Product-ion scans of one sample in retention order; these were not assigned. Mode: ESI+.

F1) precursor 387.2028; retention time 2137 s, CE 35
299.1799 : 100
285.1396 : 52
280.9001 : 5
266.8408 : 5
215.1328 : 4
211.0327 : 9
196.9545 : 40
127.1444 : 36

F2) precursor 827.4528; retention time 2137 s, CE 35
811.4414 : 7
810.4634 : 8
809.5844 : 44
804.8437 : 8
796.0101 : 6
795.1923 : 11
791.5978 : 6
785.8583 : 10
773.4731 : 4
753.5543 : 6
752.9084 : 17
744.9700 : 11
743.6945 : 8
729.6941 : 8
720.3034 : 11
697.0792 : 7
696.1541 : 29
688.7877 : 4
685.8936 : 5
681.4888 : 9
666.4734 : 5
665.3245 : 100
664.3431 : 29
663.6310 : 13
647.1016 : 11
576.4278 : 16
574.3307 : 12
544.5759 : 4
472.1632 : 6

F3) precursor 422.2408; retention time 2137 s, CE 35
386.7933 : 100
299.2156 : 58
285.1303 : 16

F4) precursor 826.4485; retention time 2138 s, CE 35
808.8438 : 17
804.4146 : 6
803.6680 : 10
795.7089 : 5
794.4614 : 7
790.5251 : 6
789.8390 : 14
772.4443 : 7
752.6515 : 13
698.0678 : 5
696.0074 : 11
688.4583 : 7
687.7530 : 9
664.3221 : 100
663.3232 : 73
646.2127 : 5
575.5472 : 33
574.3900 : 6

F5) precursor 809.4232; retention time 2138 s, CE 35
792.5155 : 24
791.4223 : 85
790.3768 : 27
787.4395 : 5
786.5776 : 9
781.5517 : 22
780.4230 : 94
778.0129 : 15
764.8310 : 10
763.8032 : 19
737.9850 : 5
735.3465 : 15
697.4538 : 10
695.2918 : 7
681.4140 : 8
680.3607 : 31
647.4240 : 7
646.5490 : 13
629.0816 : 11
627.2736 : 5
549.2260 : 37
536.5588 : 6
507.3595 : 5
502.4760 : 7
501.2643 : 100
466.4137 : 8
464.4156 : 11
451.0924 : 5
437.4598 : 6
436.3386 : 7
431.3199 : 6
413.3586 : 10
379.2656 : 13
362.2662 : 9
341.3904 : 6
260.0730 : 6

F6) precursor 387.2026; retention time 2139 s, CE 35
369.0393 : 4
299.1349 : 100
285.1394 : 61
281.0564 : 5
266.8996 : 12
211.2107 : 11
197.0958 : 41
131.0252 : 6
127.1290 : 45

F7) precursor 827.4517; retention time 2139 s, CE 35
810.1830 : 6
809.3206 : 100
804.6337 : 41
795.7259 : 35
794.5090 : 8
786.4514 : 49
760.5215 : 19
752.8756 : 21
745.3791 : 24
743.9745 : 8
739.4243 : 10
738.7881 : 12
736.5783 : 6
729.0840 : 5
696.6771 : 7
695.8043 : 6
689.4916 : 5
688.4532 : 9
682.4078 : 7
665.3793 : 65
664.2682 : 16
656.9731 : 5
655.2184 : 10
625.2622 : 21
602.4407 : 7
576.3865 : 47
575.5043 : 12
548.4562 : 17
511.4217 : 7
452.4174 : 6
335.3264 : 8

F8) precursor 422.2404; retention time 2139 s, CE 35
387.0322 : 100
386.3583 : 27
299.2033 : 69
285.1864 : 22

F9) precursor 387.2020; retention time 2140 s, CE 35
299.0831 : 100
285.1194 : 42
267.0330 : 6
210.9549 : 10
196.9480 : 39
127.0537 : 34

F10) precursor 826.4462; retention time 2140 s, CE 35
810.0334 : 5
808.3204 : 22
795.1450 : 5
794.4743 : 12
790.2701 : 7
785.6960 : 7
773.3551 : 4
752.6281 : 38
744.1442 : 9
730.1275 : 4
721.5745 : 4
696.5287 : 10
695.8989 : 23
689.8350 : 7
687.9836 : 12
676.4139 : 5
674.3012 : 7
664.3557 : 100
663.4088 : 10
646.2934 : 7
575.3582 : 14
566.1719 : 5
543.5026 : 9
453.4839 : 4
450.5119 : 4

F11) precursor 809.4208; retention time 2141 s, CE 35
792.4416 : 21
791.4313 : 64
781.5199 : 25
780.5246 : 49
777.3505 : 5
762.8773 : 5
750.1277 : 5
749.2444 : 4
736.4042 : 16
713.3780 : 6
698.3616 : 11
680.6912 : 7
678.9542 : 26
659.4039 : 4
637.8693 : 5
613.4164 : 5
606.8185 : 10
584.5002 : 8
560.4822 : 6
549.2529 : 39
501.2457 : 100
492.1903 : 7
485.3192 : 6
484.4917 : 6
430.7696 : 4
424.4046 : 5
409.2355 : 4
396.4294 : 9
380.2714 : 10
379.1837 : 7
368.4249 : 5
309.1038 : 5
263.3095 : 6
262.0911 : 4

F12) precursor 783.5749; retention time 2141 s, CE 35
751.8243 : 35
724.3404 : 10
723.4191 : 21
692.3892 : 19
682.3183 : 17
639.5505 : 6
600.2657 : 9
598.6928 : 14
555.4976 : 4
553.9039 : 47
537.1407 : 15
521.5430 : 23
520.6318 : 55
503.5242 : 100
502.3517 : 90
475.0814 : 17
473.7549 : 58
444.2404 : 6

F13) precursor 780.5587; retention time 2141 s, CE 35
771.5006 : 63
763.2477 : 10
762.3853 : 78
751.1279 : 9
748.4225 : 13
722.1525 : 35
698.4898 : 59
626.7066 : 9
618.5255 : 25
600.3171 : 51
597.3703 : 10
582.2281 : 31
551.2449 : 15
528.3633 : 6
518.1494 : 53
502.5754 : 67
500.3810 : 100
425.4613 : 23
422.7238 : 8
337.7420 : 22

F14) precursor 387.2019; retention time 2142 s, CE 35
369.3301 : 7
299.0622 : 100
285.1376 : 56
280.8528 : 4
266.9036 : 8
215.0511 : 6
211.0676 : 10
197.0178 : 47
131.1515 : 5
127.1454 : 35

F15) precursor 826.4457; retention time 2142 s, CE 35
808.6755 : 80
803.0806 : 9
794.7427 : 38
790.4200 : 7
786.3060 : 9
785.4656 : 32
777.4356 : 18
760.1884 : 10
753.0184 : 10
752.0735 : 83
744.7343 : 67
738.6021 : 43
735.3985 : 20
730.4592 : 11
729.8157 : 13
701.8433 : 8
697.3879 : 9
696.4982 : 20
695.8626 : 36
688.4575 : 18
687.3533 : 34
685.7775 : 15
681.9301 : 61
665.1926 : 15
664.2979 : 100
663.4866 : 17
646.1172 : 12
631.9265 : 13
607.2767 : 7
587.2139 : 12
575.4476 : 14
571.3013 : 13
566.2521 : 8
505.1401 : 11
458.3743 : 13
456.2316 : 9

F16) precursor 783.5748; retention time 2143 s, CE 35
765.2947 : 8
751.5810 : 35
748.5751 : 6
701.7169 : 27
642.5800 : 10
621.5978 : 6
600.8568 : 8
599.2791 : 28
593.3694 : 10
587.6362 : 13
521.4114 : 57
520.1910 : 35
503.4320 : 62
502.4119 : 100
473.4778 : 6
309.3259 : 10
279.0403 : 7

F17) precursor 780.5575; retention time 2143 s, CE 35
762.0403 : 22
722.4951 : 5
721.2308 : 33
697.4562 : 21
682.5148 : 27
680.3421 : 12
641.4560 : 17
618.2798 : 8
597.3397 : 5
568.2957 : 12
539.1378 : 5
527.3253 : 6
520.2152 : 74
518.3511 : 20
502.4688 : 92
500.4840 : 100
460.5649 : 16
454.3030 : 5
443.0504 : 10
279.2745 : 12
257.2626 : 12

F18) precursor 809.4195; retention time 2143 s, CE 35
792.3851 : 9
791.4927 : 66
790.5767 : 23
781.4167 : 37
780.3792 : 100
777.4778 : 5
773.8813 : 6
764.5259 : 10
763.6004 : 7
747.4022 : 7
735.8636 : 13
731.3907 : 4
721.7432 : 7
698.4233 : 18
697.5242 : 28
681.3571 : 9
680.3145 : 24
679.1650 : 15
665.4501 : 7
664.4208 : 6
647.5670 : 9
606.6702 : 4
584.4499 : 8
570.6095 : 6
553.5392 : 4
552.4192 : 17
550.2905 : 7
549.2408 : 15
535.1487 : 5
503.0446 : 9
502.2045 : 17
501.2033 : 78
464.3710 : 7
396.2212 : 15
283.2510 : 6

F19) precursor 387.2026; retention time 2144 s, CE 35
369.1783 : 9
299.2146 : 100
285.1012 : 59
280.9691 : 5
266.9775 : 10
215.2529 : 6
210.9736 : 8
197.0394 : 47
127.1265 : 42

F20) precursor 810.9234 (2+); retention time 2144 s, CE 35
1222.5295 : 5
1221.4634 : 8
1165.5453 : 9
1164.5352 : 16
1065.4092 : 7
793.8918 : 5
793.2416 : 8
788.5399 : 10
787.8076 : 9
737.4053 : 9
736.5633 : 100
722.6402 : 11
680.0636 : 49
666.0949 : 13

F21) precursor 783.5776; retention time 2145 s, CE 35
765.6121 : 20
621.4583 : 14
599.7070 : 13
552.2957 : 15
521.1539 : 57
520.2123 : 52
504.0733 : 24
503.3655 : 100
502.3660 : 60
449.3535 : 5
410.4093 : 5
340.3199 : 8

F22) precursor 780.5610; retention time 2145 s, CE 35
763.5178 : 11
762.6476 : 33
735.1521 : 7
728.3582 : 19
697.5099 : 9
690.3315 : 7
680.4081 : 7
626.9948 : 12
617.5394 : 13
553.4451 : 43
551.2887 : 94
520.5770 : 28
518.1803 : 72
502.3633 : 85
500.4000 : 100
441.1028 : 9
361.1046 : 11
281.3118 : 8
273.2674 : 9

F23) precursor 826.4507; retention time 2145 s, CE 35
816.9196 : 20
809.5232 : 13
808.6606 : 64
808.0329 : 14
804.3513 : 50
799.6294 : 10
794.6024 : 100
786.1257 : 11
785.4663 : 29
762.3635 : 9
753.3220 : 9
752.5279 : 81
749.4127 : 8
744.9616 : 12
744.3439 : 56
738.4952 : 44
735.7171 : 20
730.9058 : 16
727.8322 : 7
708.9955 : 11
698.8124 : 6
696.0668 : 74
687.9898 : 27
681.4969 : 8
667.9270 : 13
665.8734 : 8
664.3387 : 46
652.1303 : 6
620.0986 : 6
613.6927 : 8
601.1677 : 10
571.4681 : 7
548.0240 : 13
485.3701 : 6
456.6517 : 6
350.3778 : 19

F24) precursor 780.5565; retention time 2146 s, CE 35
763.2746 : 15
730.9935 : 25
720.4684 : 4
712.9534 : 13
698.4193 : 10
697.5240 : 16
680.6972 : 12
618.2236 : 21
616.8460 : 12
612.8740 : 29
597.3367 : 13
593.6556 : 16
569.4628 : 7
553.7481 : 50
552.5214 : 6
528.3339 : 7
520.3708 : 7
518.6698 : 18
502.4470 : 27
500.2740 : 100
471.3884 : 24
464.4022 : 15
455.3726 : 9
261.1153 : 10
228.2470 : 14

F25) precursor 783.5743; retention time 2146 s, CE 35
765.4819 : 12
743.0786 : 27
737.3018 : 10
729.8586 : 15
723.7047 : 15
711.2243 : 11
642.6584 : 6
641.4796 : 7
600.4297 : 6
599.3354 : 6
597.2026 : 10
587.2936 : 14
521.7575 : 12
521.0188 : 37
520.2834 : 78
504.3578 : 6
503.4448 : 100
502.3288 : 78
487.2590 : 5
472.4825 : 6
340.3152 : 6

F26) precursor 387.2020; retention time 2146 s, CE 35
369.1495 : 16
299.0769 : 100
285.2081 : 61
281.0468 : 5
266.9310 : 11
214.9316 : 6
211.0345 : 10
197.1012 : 43
131.1210 : 7
127.1044 : 48

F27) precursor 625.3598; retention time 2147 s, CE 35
608.2875 : 14
607.3252 : 100
593.3665 : 6
415.3331 : 9
414.2220 : 6
413.2426 : 65
395.2000 : 16
381.2014 : 20
195.0812 : 6

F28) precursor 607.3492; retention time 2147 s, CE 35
589.2419 : 22
571.2755 : 14
553.3596 : 6
529.3026 : 6
479.2775 : 5
463.3050 : 10
396.2739 : 12
395.2097 : 100
377.2901 : 5
363.2601 : 6
339.2668 : 9
303.2563 : 4
285.1796 : 4
269.2733 : 5
267.2513 : 8

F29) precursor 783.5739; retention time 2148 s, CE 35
755.4329 : 5
751.1719 : 8
747.8548 : 9
724.0524 : 5
674.2691 : 6
667.3074 : 12
630.6359 : 25
621.5175 : 8
600.2610 : 16
544.2219 : 8
521.2616 : 40
520.3229 : 59
503.3624 : 65
502.3290 : 100
478.3888 : 8
443.4072 : 18
313.0448 : 7

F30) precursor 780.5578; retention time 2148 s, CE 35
750.8923 : 8
736.4155 : 14
721.4565 : 8
720.1237 : 21
677.2156 : 6
601.1544 : 26
599.3029 : 7
595.6546 : 13
585.4602 : 12
572.3022 : 17
567.9947 : 18
520.4315 : 24
502.3452 : 30
500.3234 : 100
478.4374 : 9
473.1433 : 8
443.4238 : 13
428.2806 : 19
425.4579 : 36
307.2491 : 13

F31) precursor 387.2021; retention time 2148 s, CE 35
369.1974 : 15
299.1459 : 100
285.1432 : 61
267.0780 : 13
215.0910 : 5
211.0542 : 9
196.9520 : 62
127.0825 : 33

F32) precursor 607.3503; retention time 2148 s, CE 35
589.2664 : 21
571.2545 : 10
553.3412 : 5
529.4240 : 5
463.3375 : 11
396.3026 : 9
395.2482 : 100
363.1843 : 7
339.3318 : 10
269.2817 : 6
267.2628 : 8

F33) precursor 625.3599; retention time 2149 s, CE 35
608.3998 : 14
607.2936 : 100
593.4262 : 7
502.3286 : 4
463.3492 : 5
415.2399 : 8
413.2762 : 74
395.1573 : 15
381.1899 : 18

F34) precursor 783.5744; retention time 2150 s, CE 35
764.8083 : 16
761.6393 : 16
760.7279 : 12
750.8259 : 11
683.1031 : 18
666.6168 : 12
621.4171 : 5
600.4330 : 18
591.6534 : 5
522.1631 : 5
521.2360 : 43
520.3581 : 23
503.6025 : 80
502.3481 : 100
444.8347 : 15
408.0944 : 19

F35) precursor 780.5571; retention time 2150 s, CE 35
744.1281 : 25
736.3389 : 35
697.4993 : 19
683.5942 : 18
668.2126 : 22
656.0740 : 9
624.0647 : 9
620.6375 : 10
582.4022 : 8
577.4769 : 57
571.4845 : 6
536.6579 : 22
520.4195 : 86
518.2313 : 72
502.4504 : 34
501.6124 : 17
500.4059 : 100
487.2067 : 14
479.9902 : 8
471.2673 : 5
453.5136 : 18
443.3766 : 31
430.1993 : 17
425.4814 : 8
401.4435 : 13
379.2744 : 6
274.0709 : 16

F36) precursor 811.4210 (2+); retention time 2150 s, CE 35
1222.5383 : 5
1166.5864 : 4
1165.5490 : 14
1164.5422 : 7
1066.4620 : 6
793.6463 : 6
789.0718 : 5
788.3559 : 14
737.9276 : 5
736.9177 : 100
723.2502 : 8
680.4180 : 43
666.2461 : 10

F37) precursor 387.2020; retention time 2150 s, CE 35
369.1470 : 23
311.3548 : 9
299.1516 : 100
285.0641 : 51
281.1696 : 5
266.9687 : 12
215.1063 : 6
210.8873 : 6
197.0013 : 54
131.0306 : 6
127.1320 : 37

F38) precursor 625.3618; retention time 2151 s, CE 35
608.3640 : 13
607.3079 : 100
593.2028 : 13
415.3736 : 5
413.2726 : 66
395.2411 : 12
381.1982 : 17
195.1098 : 4

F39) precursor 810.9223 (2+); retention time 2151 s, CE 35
1222.5637 : 5
1221.5647 : 5
1165.5133 : 10
1164.5328 : 16
1066.4841 : 4
1065.5146 : 8
994.5166 : 4
793.8981 : 5
793.2066 : 6
788.0522 : 19
737.4356 : 7
736.5493 : 100
727.6282 : 5
723.1648 : 5
722.4158 : 10
680.8987 : 7
680.0587 : 48
666.1215 : 12

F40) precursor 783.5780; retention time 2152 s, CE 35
765.2462 : 18
739.4150 : 32
722.3718 : 8
664.2422 : 12
651.5015 : 32
644.2482 : 31
599.8051 : 8
598.5381 : 10
585.4000 : 12
553.6006 : 67
552.1688 : 8
521.3953 : 34
520.1760 : 45
503.4471 : 100
502.3566 : 76
471.2876 : 8
458.5349 : 6
455.2974 : 25

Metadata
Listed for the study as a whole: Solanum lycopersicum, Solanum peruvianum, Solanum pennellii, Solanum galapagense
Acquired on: LTQ-FT (Thermo Fisher Scientific)
This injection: tissue: fruit; organism: Solanum pennellii; cultivar: LA0716
Project: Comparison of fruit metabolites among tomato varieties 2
